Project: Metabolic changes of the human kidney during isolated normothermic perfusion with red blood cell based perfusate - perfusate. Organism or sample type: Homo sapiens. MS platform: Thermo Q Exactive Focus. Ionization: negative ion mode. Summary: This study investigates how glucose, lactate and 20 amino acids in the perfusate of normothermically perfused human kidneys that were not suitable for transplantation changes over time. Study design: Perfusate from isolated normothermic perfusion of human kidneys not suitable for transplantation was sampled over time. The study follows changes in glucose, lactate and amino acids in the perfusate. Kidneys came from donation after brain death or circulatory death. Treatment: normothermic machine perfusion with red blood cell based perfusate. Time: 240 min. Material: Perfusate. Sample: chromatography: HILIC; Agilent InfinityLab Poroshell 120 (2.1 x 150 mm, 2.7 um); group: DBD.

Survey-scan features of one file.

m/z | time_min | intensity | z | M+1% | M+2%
130.060 | 13.55 | 2.9e4 | - | - | -
156.893 | 13.56 | 3.9e4 | - | - | -
257.239 | 13.56 | 2.8e4 | - | - | -
76.970 | 13.57 | 5.0e4 | - | - | -
175.006 | 13.58 | 5.7e4 | - | - | -
78.958 | 13.58 | 2.5e5 | - | - | -
125.900 | 13.59 | 4.4e4 | - | - | -
140.973 | 13.60 | 4.0e4 | - | - | -
151.061 | 13.61 | 3.0e4 | - | - | -
125.900 | 13.62 | 4.1e4 | - | - | -
140.986 | 13.63 | 7.3e4 | - | - | -
185.118 | 13.63 | 3.0e4 | - | - | -
115.007 | 13.64 | 2.5e5 | - | - | -
175.017 | 13.65 | 2.4e5 | - | - | -
463.044 | 13.66 | 1.3e5 | - | - | -
638.005 | 13.66 | 8.1e4 | - | - | -
176.064 | 13.66 | 3.3e4 | - | - | -
125.900 | 13.68 | 4.0e4 | - | - | -
464.036 | 13.68 | 1.5e5 | - | - | -
172.088 | 13.68 | 3.2e4 | - | - | -
444.032 | 13.69 | 2.5e5 | - | - | -
149.108 | 13.70 | 3.0e4 | - | - | -
76.970 | 13.72 | 6.1e4 | - | - | -
125.900 | 13.72 | 5.5e4 | - | - | -
76.979 | 13.72 | 3.0e4 | - | - | -
141.061 | 13.73 | 4.0e4 | - | - | -
78.958 | 13.74 | 2.5e5 | - | - | -
194.410 | 13.75 | 6.6e4 | - | - | -
78.958 | 13.76 | 2.3e5 | - | - | -
272.924 | 13.76 | 1.2e5 | - | - | -
96.977 | 13.79 | 7.0e4 | - | - | -
174.899 | 13.79 | 5.7e4 | - | - | -
174.907 | 13.79 | 5.2e4 | - | - | -
125.900 | 13.80 | 4.6e4 | - | - | -
78.958 | 13.83 | 2.5e5 | - | - | -
144.975 | 13.83 | 1.1e5 | - | - | -
87.045 | 13.84 | 4.1e4 | - | - | -
332.909 | 13.85 | 1.0e5 | - | - | -
78.958 | 13.85 | 2.4e5 | - | - | -
199.957 | 13.86 | 3.2e4 | - | - | -
